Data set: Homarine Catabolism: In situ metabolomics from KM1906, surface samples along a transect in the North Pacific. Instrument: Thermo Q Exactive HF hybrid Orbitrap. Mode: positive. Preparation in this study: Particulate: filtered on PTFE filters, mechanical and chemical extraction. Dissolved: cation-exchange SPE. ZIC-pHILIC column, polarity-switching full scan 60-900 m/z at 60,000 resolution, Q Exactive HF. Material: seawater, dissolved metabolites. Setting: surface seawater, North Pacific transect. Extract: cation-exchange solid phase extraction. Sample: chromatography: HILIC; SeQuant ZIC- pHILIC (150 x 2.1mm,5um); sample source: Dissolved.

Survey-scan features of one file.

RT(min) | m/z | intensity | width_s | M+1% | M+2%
4.65 | 273.976 | 2.3e4 | 34 | - | -
4.65 | 212.033 | 2.1e4 | 59 | - | -
4.65 | 131.163 | 2.0e4 | 18 | - | -
4.65 | 187.999 | 1.9e4 | 17 | - | -
4.65 | 278.212 | 1.5e4 | 16 | - | -
4.65 | 148.039 | 1.5e4 | 6 | - | -
4.67 | 183.169 | 2.0e4 | 46 | - | -
4.67 | 228.123 | 1.8e4 | 38 | - | -
4.67 | 425.267 | 1.8e4 | 48 | - | -
4.67 | 208.191 | 1.7e4 | 19 | - | -
4.67 | 428.276 | 1.5e4 | 20 | - | -
4.68 | 239.128 | 1.7e4 | 16 | - | -
4.68 | 168.066 | 1.6e4 | 31 | - | -
4.68 | 196.170 | 1.5e4 | 10 | - | -
4.70 | 275.277 | 1.9e4 | 41 | - | -
4.70 | 171.102 | 1.8e4 | 15 | - | -
4.70 | 482.406 | 1.5e4 | 20 | - | -
4.71 | 204.066 | 1.7e4 | 41 | - | -
4.71 | 147.055 | 1.5e4 | 6 | - | -
4.71 | 533.281 | 1.5e4 | 13 | - | -
4.71 | 213.094 | 1.5e4 | 16 | - | -
4.73 | 709.515 | 1.8e4 | 78 | - | -
4.73 | 183.102 | 1.5e4 | 7 | - | -
4.75 | 180.102 | 2.3e4 | 68 | - | -
4.75 | 184.038 | 2.0e4 | 43 | - | -
4.76 | 112.095 | 5.6e4 | 154 | - | -
4.76 | 316.285 | 1.9e4 | 41 | - | -
4.76 | 160.133 | 1.9e4 | 72 | - | -
4.76 | 251.223 | 1.5e4 | 36 | - | -
4.78 | 104.107 | 2.1e4 | 19 | - | -
4.78 | 246.243 | 2.0e4 | 5 | - | -
4.78 | 88.096 | 1.5e4 | 34 | - | -
4.79 | 355.935 | 1.5e4 | 9 | - | -
4.79 | 65.027 | 1.5e4 | 24 | - | -
4.81 | 105.034 | 2.0e4 | 75 | - | -
4.81 | 366.373 | 1.5e4 | 19 | - | -
4.82 | 194.997 | 1.7e4 | 58 | - | -
4.84 | 181.015 | 1.9e4 | 66 | - | -
4.84 | 120.081 | 1.5e4 | 18 | - | -
4.85 | 432.238 | 1.8e4 | 8 | - | -
4.87 | 146.081 | 3.9e4 | 34 | - | -
4.87 | 68.050 | 1.9e4 | 34 | - | -
4.88 | 227.304 | 2.0e4 | 19 | - | -
4.88 | 213.114 | 1.8e4 | 18 | - | -
4.88 | 168.123 | 1.8e4 | 6 | - | -
4.90 | 492.324 | 6.6e4 | 411 | - | -
4.90 | 141.047 | 6.5e4 | 26 | - | -
4.90 | 136.062 | 4.7e4 | 32 | - | -
4.90 | 97.042 | 3.7e4 | 26 | - | -
4.90 | 358.234 | 2.0e4 | 19 | - | -
4.90 | 150.128 | 1.8e4 | 40 | - | -
4.90 | 158.097 | 1.8e4 | 19 | - | -
4.90 | 214.984 | 1.7e4 | 30 | - | -
4.90 | 268.155 | 1.5e4 | 12 | - | -
4.90 | 184.133 | 1.5e4 | 8 | - | -
4.90 | 98.052 | 1.5e4 | 13 | - | -
4.92 | 450.185 | 2.0e4 | 13 | - | -
4.92 | 227.212 | 1.8e4 | 10 | - | -
4.92 | 172.884 | 1.8e4 | 6 | - | -
4.92 | 126.075 | 1.6e4 | 25 | - | -
4.92 | 244.118 | 1.6e4 | 25 | - | -
4.92 | 262.238 | 1.6e4 | 14 | - | -
4.93 | 318.300 | 1.8e4 | 24 | - | -
4.93 | 147.055 | 1.7e4 | 12 | - | -
4.93 | 226.108 | 1.5e4 | 11 | - | -
4.93 | 211.169 | 1.4e4 | 14 | - | -
4.95 | 182.118 | 1.7e4 | 31 | - | -
4.95 | 186.113 | 1.6e4 | 16 | - | -
4.96 | 153.091 | 2.5e4 | 30 | - | -
4.96 | 355.935 | 1.7e4 | 4 | - | -
4.96 | 366.373 | 1.5e4 | 22 | - | -
4.98 | 340.349 | 1.9e4 | 25 | - | -
4.98 | 189.149 | 1.7e4 | 29 | - | -
4.98 | 139.075 | 1.4e4 | 25 | - | -
4.99 | 140.011 | 1.8e4 | 27 | - | -
5.01 | 300.998 | 4.2e4 | 25 | - | -
5.02 | 251.985 | 2.4e4 | 43 | - | -
5.04 | 278.203 | 1.8e4 | 14 | - | -
5.04 | 249.185 | 1.6e4 | 16 | - | -
5.05 | 154.119 | 4.9e4 | 22 | - | -
5.05 | 216.020 | 3.5e4 | 36 | - | -
5.05 | 89.060 | 1.9e4 | 20 | - | -
5.05 | 158.081 | 1.9e4 | 40 | - | -
5.05 | 239.081 | 1.7e4 | 30 | - | -
5.05 | 394.353 | 1.5e4 | 12 | - | -
5.07 | 133.064 | 1.6e4 | 8 | - | -
5.07 | 183.102 | 1.5e4 | 8 | - | -
5.07 | 330.264 | 1.5e4 | 30 | - | -
5.09 | 485.866 | 2.1e4 | 28 | - | -
5.09 | 275.176 | 2.0e4 | 12 | - | -
5.09 | 174.055 | 2.0e4 | 22 | - | -
5.09 | 362.900 | 1.9e4 | 31 | - | -
5.09 | 217.061 | 1.6e4 | 14 | - | -
5.10 | 256.264 | 4.9e4 | 176 | - | -
5.10 | 131.043 | 4.7e4 | 23 | - | -
5.10 | 135.096 | 4.0e4 | 8 | - | -
5.10 | 385.976 | 2.0e4 | 33 | - | -
5.10 | 198.113 | 1.5e4 | 8 | - | -
5.12 | 223.977 | 6.0e4 | 294 | - | -
5.12 | 404.032 | 3.7e4 | 17 | - | -
